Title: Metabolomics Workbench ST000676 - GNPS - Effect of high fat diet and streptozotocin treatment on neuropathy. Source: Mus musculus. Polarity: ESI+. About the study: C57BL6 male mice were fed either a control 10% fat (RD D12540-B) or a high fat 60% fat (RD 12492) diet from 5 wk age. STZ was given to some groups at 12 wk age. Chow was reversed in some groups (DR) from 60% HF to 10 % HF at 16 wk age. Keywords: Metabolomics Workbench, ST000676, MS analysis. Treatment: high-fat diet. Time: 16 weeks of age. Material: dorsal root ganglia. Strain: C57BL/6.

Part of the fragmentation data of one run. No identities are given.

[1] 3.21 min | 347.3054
57.0742 3
71.0896 5
81.0744 5
95.0830 6
98.9808 6
99.0815 6
123.1192 6
139.1528 5
254.2592 23
255.2523 4
255.2610 13
306.2764 30
327.2868 13
329.2227 10
329.2961 100

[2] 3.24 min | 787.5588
309.2086 21
383.2359 3
383.2528 6
443.2670 78
635.4991 9
653.4955 14
667.5090 4
727.5362 30
787.5585 100

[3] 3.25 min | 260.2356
54.9898 1
98.9754 34
132.0822 1
133.0883 3
140.0020 12
146.0960 2
147.1041 4
158.9953 14
159.0319 9
160.1104 3
200.0225 4
200.0603 4
219.0566 2
219.0870 2
260.2365 100

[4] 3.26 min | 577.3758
121.0668 4
206.0850 2
209.1170 3
247.1983 2
270.3080 2
270.3196 2
279.1694 4
281.1723 2
298.3103 3
299.3082 7
335.2535 3
505.7943 4
517.2043 6
517.2422 2
519.3679 4
568.8608 56
568.8886 14
569.3693 5
577.3755 100

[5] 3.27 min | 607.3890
59.0616 3
217.0997 5
262.9460 3
262.9762 5
270.3140 7
271.3079 7
301.1403 44
323.2234 9
329.2434 37
329.3268 2
329.3676 3
338.3087 2
338.3302 6
457.2246 7
465.2484 7
473.2229 22
545.1909 2
547.2457 59
547.2900 4
563.2231 2
563.2646 3
563.2817 3
566.2519 2
571.2505 2
607.3962 100

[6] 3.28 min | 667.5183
270.3104 2
271.3210 2
282.3126 42
309.2081 17
322.9362 3
323.2172 3
323.2319 5
383.2435 5
385.2369 3
389.3358 2
563.2676 1
605.2172 3
607.3623 2
607.4684 1
607.5006 7
631.6101 5
658.9527 3
667.5140 100

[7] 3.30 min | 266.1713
108.0874 4
123.0419 1
149.0268 12
150.0391 4
181.0092 3
181.1194 7
231.1160 16
231.1636 2
249.1803 2
266.1742 100

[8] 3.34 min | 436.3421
74.0966 5
113.1301 2
149.0237 40
160.9922 3
217.0532 6
270.3114 2
270.3277 2
279.1504 8
279.1638 5
377.1156 12
378.3334 6
391.2818 75
419.3549 5
419.3755 11
436.3449 100

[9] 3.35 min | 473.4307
59.0632 10
88.1126 32
282.3082 12
413.2609 57
414.2559 10
415.2548 2
438.4031 7
473.4253 100

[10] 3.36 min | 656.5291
266.1649 3
270.3155 100
271.3193 71
469.5119 3
583.2848 9
639.2736 5
639.3150 25
639.3500 14
639.3886 4
639.4203 8
639.4958 22
639.5399 4
656.5296 85

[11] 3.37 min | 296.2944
121.0278 3
149.0230 100
205.0848 17
279.1583 19
296.2933 26

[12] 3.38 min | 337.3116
59.0628 100
279.0952 5
337.3101 7

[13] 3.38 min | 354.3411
59.0650 10
284.2918 27
308.3391 6
319.2983 5
336.3256 11
336.3610 100
337.3018 5
337.3223 11
354.3396 70

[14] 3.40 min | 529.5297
256.2627 100
529.5246 94

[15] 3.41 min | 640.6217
270.3154 100
301.1391 4
362.3197 14

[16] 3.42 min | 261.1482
98.9760 100
140.0011 22
158.9953 29
160.0516 6
201.0284 13
201.0664 13
244.1211 7

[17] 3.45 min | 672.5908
282.3146 100
399.2447 4
637.4771 4
663.9278 3
672.5863 27

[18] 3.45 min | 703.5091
184.0655 3
242.2798 3
270.3172 3
312.3291 12
312.3610 57
313.3192 5
313.3660 54
341.3607 4
425.2398 3
518.4005 2
568.8531 2
643.2200 4
659.2236 5
686.3756 4
694.9982 11
703.5076 100

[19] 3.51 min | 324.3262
57.0753 1
82.0668 1
83.0718 1
100.0745 2
149.0228 10
173.0932 1
194.0794 1
205.0852 3
223.1088 1
263.9860 1
279.1546 9
282.1683 1
282.3094 1
292.3005 1
306.2152 1
306.2751 1
306.2874 2
307.1921 1
307.2312 1
324.3259 100

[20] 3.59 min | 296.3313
149.0231 75
205.0858 11
279.1589 14
296.3318 100

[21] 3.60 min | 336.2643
151.0936 1
319.2689 1
336.2651 100

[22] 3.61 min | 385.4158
88.1130 100
298.3121 18
385.4136 49

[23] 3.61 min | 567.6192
270.2784 44
270.3145 38
284.2986 3
298.3088 100

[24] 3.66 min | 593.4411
133.0853 3
149.0236 3
205.0822 3
279.1574 8
284.2939 20
296.2935 6
296.3299 68
298.3089 13
310.3082 3
584.9268 12
593.4410 100

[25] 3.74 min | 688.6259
149.0227 5
298.3100 100
298.3447 75
391.2866 15

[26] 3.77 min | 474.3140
289.1003 5
345.1631 13
401.2242 70
457.2863 100
474.3140 9

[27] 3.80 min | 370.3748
59.0625 46
60.0467 5
83.0479 3
88.1139 3
115.0694 5
227.1328 4
270.2718 8
312.3228 15
314.2994 19
314.3147 17
324.3205 6
325.3214 11
325.3347 23
352.3605 100
352.3928 79
352.4273 4
353.3178 23
353.3432 41

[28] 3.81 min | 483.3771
59.0630 3
88.1161 3
89.0614 9
133.0853 11
177.1099 6
195.1262 2
199.1289 2
221.1425 3
243.1523 4
340.2105 10
425.4189 3
448.4209 2
459.2757 2
465.4454 2
466.3475 7
474.8625 61
483.3746 100

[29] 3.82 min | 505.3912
89.0619 3
111.0885 4
115.0857 3
133.0891 6
149.0247 1
177.1105 6
243.1523 2
309.1952 1
362.2138 3
370.7292 3
392.2964 2
419.9957 1
488.3605 3
488.3863 4
488.4378 2
496.8777 32
503.3040 6
505.3895 100

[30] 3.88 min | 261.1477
98.9775 100
99.9788 10
141.0007 6
200.0603 7
201.0577 22
244.1269 16

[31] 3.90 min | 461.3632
71.0613 8
88.1132 3
89.0605 5
133.0844 1
133.0934 3
149.0560 2
177.1124 17
265.1605 4
284.3205 1
383.3438 6
399.0405 8
444.3039 2
452.8568 36
461.3659 100

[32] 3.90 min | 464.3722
74.0979 55
167.1565 2
284.3169 5
284.3366 18
423.3357 5
431.0914 6
464.3773 100

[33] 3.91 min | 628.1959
73.0497 4
207.0337 7
223.0639 15
265.0294 4
266.9978 18
281.0542 20
297.0812 8
341.0186 18
355.0701 93
371.1004 100
429.0872 22
445.1173 25
593.1323 3
593.1592 6
611.1769 9
628.1920 68

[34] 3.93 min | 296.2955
121.0280 3
149.0235 100
205.0860 17
279.1586 21
296.2957 8

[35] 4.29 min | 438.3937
58.0675 1
88.1127 5
89.1150 1
95.0874 1
135.1222 1
149.0211 1
150.0258 1
155.0325 2
173.0413 3
236.0666 1
261.0352 1
284.3295 7
285.1695 5
325.3349 2
338.3394 7
340.3559 2
350.3439 6
352.3591 23
378.1235 5
378.1411 3
378.3665 2
378.3821 2
393.2971 2
396.3992 3
397.2931 28
403.3605 4
420.3629 3
420.4080 9
421.2971 3
421.3400 2
421.3626 9
438.3981 100

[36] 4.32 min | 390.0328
129.0595 34
149.0236 100
242.1862 16
355.2466 57
355.2918 57
373.3024 19
373.3255 19
373.3375 65

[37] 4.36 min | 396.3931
59.0623 21
118.0813 3
154.0326 6
254.2857 18
270.2780 3
270.3152 3
295.1815 10
326.3302 14
326.3472 10
338.3427 100
340.3169 5
354.3474 10
379.3048 4
379.3572 4

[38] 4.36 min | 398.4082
59.0648 43
95.0848 13
119.0255 8
137.1282 16
139.1446 4
155.0307 13
268.3023 17
272.2913 17
310.2719 6
310.3216 6
339.3399 6
340.3470 60
340.3618 78
342.3235 19
380.3914 7
381.3651 100
381.3889 30

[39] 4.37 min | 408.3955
71.0860 3
149.0226 100
167.0332 13
279.1576 13
391.2828 70

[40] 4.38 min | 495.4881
301.1371 3
349.3276 6
377.1390 2
413.2657 68
437.4006 2
437.4273 2
477.2289 4
477.4831 24
478.4509 3
495.4874 100
